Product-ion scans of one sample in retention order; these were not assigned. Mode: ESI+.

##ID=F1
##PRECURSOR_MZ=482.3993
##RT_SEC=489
#m/z | intensidade
89.0591 | 82.13
133.0840 | 100.00
177.1076 | 20.24
184.0699 | 16.11
239.1433 | 20.63
283.1725 | 96.29
284.1811 | 15.72
480.5454 | 56.98

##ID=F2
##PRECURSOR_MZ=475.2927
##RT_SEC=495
#m/z | intensidade
147.1175 | 5.24
251.0425 | 64.01
252.0448 | 12.34
307.1049 | 100.00
308.1077 | 15.17
309.1115 | 4.15
363.1662 | 79.98
364.1720 | 22.00
365.1625 | 4.97
419.2323 | 4.97

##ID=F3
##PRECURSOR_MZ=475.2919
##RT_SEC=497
#m/z | intensidade
251.0440 | 74.27
252.0465 | 13.11
307.1057 | 100.00
308.1097 | 12.24
363.1673 | 85.30
364.1732 | 23.06
419.2335 | 6.70

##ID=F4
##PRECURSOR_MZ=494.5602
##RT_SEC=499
#m/z | intensidade
251.0462 | 4.90
307.1011 | 8.12
363.1740 | 11.77
441.2078 | 11.09
494.5599 | 100.00

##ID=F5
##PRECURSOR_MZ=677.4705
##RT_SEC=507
#m/z | intensidade
144.0748 | 8.29
184.0722 | 5.19
353.2633 | 12.88
677.4749 | 100.00

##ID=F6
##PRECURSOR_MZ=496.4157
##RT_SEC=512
#m/z | intensidade
89.0591 | 6.10
133.0862 | 3.96
283.1717 | 6.19
285.1448 | 6.86
494.5609 | 100.00

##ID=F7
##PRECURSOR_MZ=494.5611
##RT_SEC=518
#m/z | intensidade
242.2832 | 4.26
494.5615 | 100.00

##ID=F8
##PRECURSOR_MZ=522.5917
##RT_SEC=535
#m/z | intensidade
264.0771 | 6.12
519.2533 | 4.57
522.5929 | 100.00

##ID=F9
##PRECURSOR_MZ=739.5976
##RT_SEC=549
#m/z | intensidade
184.0726 | 4.43
381.2952 | 100.00
382.2976 | 19.73
599.5080 | 3.05
601.5253 | 3.16
603.5301 | 21.30
737.4641 | 3.02

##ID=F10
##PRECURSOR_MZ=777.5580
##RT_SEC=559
#m/z | intensidade
135.1160 | 3.01
184.0721 | 66.89
185.0733 | 6.99
239.2350 | 4.35
293.2800 | 6.10
313.2710 | 6.79
367.3188 | 5.19
605.5450 | 100.00
606.5470 | 45.36
607.5578 | 13.67
608.5621 | 3.67
721.4780 | 3.53
774.6329 | 5.04
775.6384 | 3.33

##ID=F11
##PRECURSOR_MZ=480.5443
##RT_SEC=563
#m/z | intensidade
184.0689 | 10.36
480.5481 | 100.00

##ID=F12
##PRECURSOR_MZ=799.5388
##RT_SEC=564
#m/z | intensidade
123.0534 | 3.48
184.0725 | 97.07
185.0743 | 6.23
195.0020 | 100.00
196.0046 | 3.83
605.5430 | 16.37
606.5544 | 8.15
607.5596 | 6.82
627.5247 | 6.23
659.5952 | 3.88
661.6100 | 65.77
662.6095 | 24.01
663.6078 | 3.34
799.5399 | 32.84

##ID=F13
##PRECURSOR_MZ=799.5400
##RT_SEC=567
#m/z | intensidade
184.0713 | 89.94
185.0758 | 4.74
195.0015 | 100.00
605.5482 | 11.57
606.5470 | 6.57
607.5609 | 3.10
627.5372 | 3.82
661.6060 | 43.14
662.6053 | 13.93
799.5425 | 25.15

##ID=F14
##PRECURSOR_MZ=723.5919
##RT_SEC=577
#m/z | intensidade
184.0732 | 22.50
579.5149 | 5.94
723.5933 | 100.00

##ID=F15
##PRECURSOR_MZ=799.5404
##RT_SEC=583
#m/z | intensidade
184.0719 | 100.00
185.0729 | 7.73
195.0007 | 64.50
196.0069 | 3.46
605.5475 | 9.83
606.5480 | 7.01
627.5284 | 4.60
661.6085 | 30.86
662.6148 | 10.67
799.5399 | 18.14

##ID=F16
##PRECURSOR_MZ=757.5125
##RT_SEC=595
#m/z | intensidade
184.0717 | 100.00
185.0739 | 3.99
757.5118 | 51.07

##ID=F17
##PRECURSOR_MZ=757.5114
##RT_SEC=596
#m/z | intensidade
184.0719 | 100.00
185.0734 | 3.71
757.5109 | 44.85

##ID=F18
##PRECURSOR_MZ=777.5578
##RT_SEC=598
#m/z | intensidade
184.0719 | 45.63
239.2332 | 4.34
293.2801 | 9.00
313.2716 | 6.91
367.3184 | 4.64
605.5471 | 100.00
606.5510 | 46.53
607.5591 | 9.64

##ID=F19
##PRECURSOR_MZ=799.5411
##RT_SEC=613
#m/z | intensidade
184.0721 | 100.00
185.0732 | 5.36
195.0013 | 88.18
605.5463 | 13.88
606.5453 | 7.17
607.5511 | 3.44
627.5318 | 5.23
661.6085 | 23.46
662.6122 | 10.61
799.5383 | 22.34

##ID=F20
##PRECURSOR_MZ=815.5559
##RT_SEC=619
#m/z | intensidade
184.0724 | 100.00
185.0756 | 6.88
815.5569 | 33.72

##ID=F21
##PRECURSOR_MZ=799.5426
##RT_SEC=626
#m/z | intensidade
184.0724 | 93.12
185.0741 | 6.07
195.0023 | 100.00
196.0082 | 4.59
605.5474 | 14.76
606.5546 | 9.84
627.5287 | 6.62
661.6096 | 26.54
662.6066 | 6.68
799.5419 | 28.03

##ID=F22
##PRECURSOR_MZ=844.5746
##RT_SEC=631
#m/z | intensidade
117.0895 | 4.12
175.1302 | 3.23
184.0717 | 92.09
185.0761 | 4.00
505.3267 | 3.37
563.3770 | 4.87
621.4117 | 5.77
659.5900 | 4.27
660.5888 | 3.01
737.4846 | 2.84
842.6524 | 13.40
844.5744 | 100.00

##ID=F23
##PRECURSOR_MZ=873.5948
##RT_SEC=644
#m/z | intensidade
117.0927 | 2.69
157.1025 | 4.66
175.1309 | 2.38
184.0724 | 6.91
186.1248 | 3.43
215.1432 | 3.81
233.1768 | 2.74
389.2443 | 2.28
447.2906 | 5.32
505.3378 | 3.74
621.4224 | 2.46
680.4613 | 2.92
737.4879 | 2.48
873.5983 | 100.00

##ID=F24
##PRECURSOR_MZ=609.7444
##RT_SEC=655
#m/z | intensidade
123.0522 | 12.70
447.2925 | 5.50
467.3089 | 4.92
609.7395 | 100.00

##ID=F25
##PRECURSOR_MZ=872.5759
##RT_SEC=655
#m/z | intensidade
87.0446 | 3.98
177.1175 | 3.03
200.1205 | 3.98
261.1638 | 3.03
359.2086 | 3.30
475.2874 | 7.04
533.3293 | 3.56
534.3359 | 4.01
591.3645 | 6.63
649.4082 | 7.43
707.4449 | 3.56
765.4984 | 4.17
870.5984 | 5.64
872.5707 | 100.00

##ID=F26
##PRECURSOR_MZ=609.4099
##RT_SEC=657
#m/z | intensidade
282.3091 | 4.72
389.2477 | 4.23
447.3005 | 3.39
505.3332 | 4.54
609.4072 | 100.00

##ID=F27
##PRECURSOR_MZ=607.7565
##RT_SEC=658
#m/z | intensidade
282.3177 | 36.99
409.2691 | 36.99
605.4138 | 36.99
605.5521 | 100.00

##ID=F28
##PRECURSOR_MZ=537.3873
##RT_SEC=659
#m/z | intensidade
203.0523 | 10.60
282.2789 | 7.12
299.2969 | 3.78
318.7899 | 4.79
354.8048 | 3.38
535.3215 | 5.14
537.3885 | 100.00

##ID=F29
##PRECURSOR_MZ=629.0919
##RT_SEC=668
#m/z | intensidade
342.2202 | 3.33
389.2373 | 3.93
409.2664 | 4.40
447.2945 | 6.15
496.3307 | 4.01
505.3286 | 7.51
621.4190 | 4.27
629.0912 | 100.00

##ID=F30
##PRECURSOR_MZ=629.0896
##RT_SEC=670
#m/z | intensidade
351.2194 | 2.79
380.7438 | 2.22
438.2815 | 3.69
447.2905 | 3.92
467.8111 | 2.48
505.3424 | 2.40
563.3737 | 2.19
621.4092 | 4.96
629.0883 | 100.00

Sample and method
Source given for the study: food metagenome
MS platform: maXis
Extract: ethanol
Method: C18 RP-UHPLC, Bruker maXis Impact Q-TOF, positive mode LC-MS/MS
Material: food and beverage
Title: Global Foodomics dataset 3500
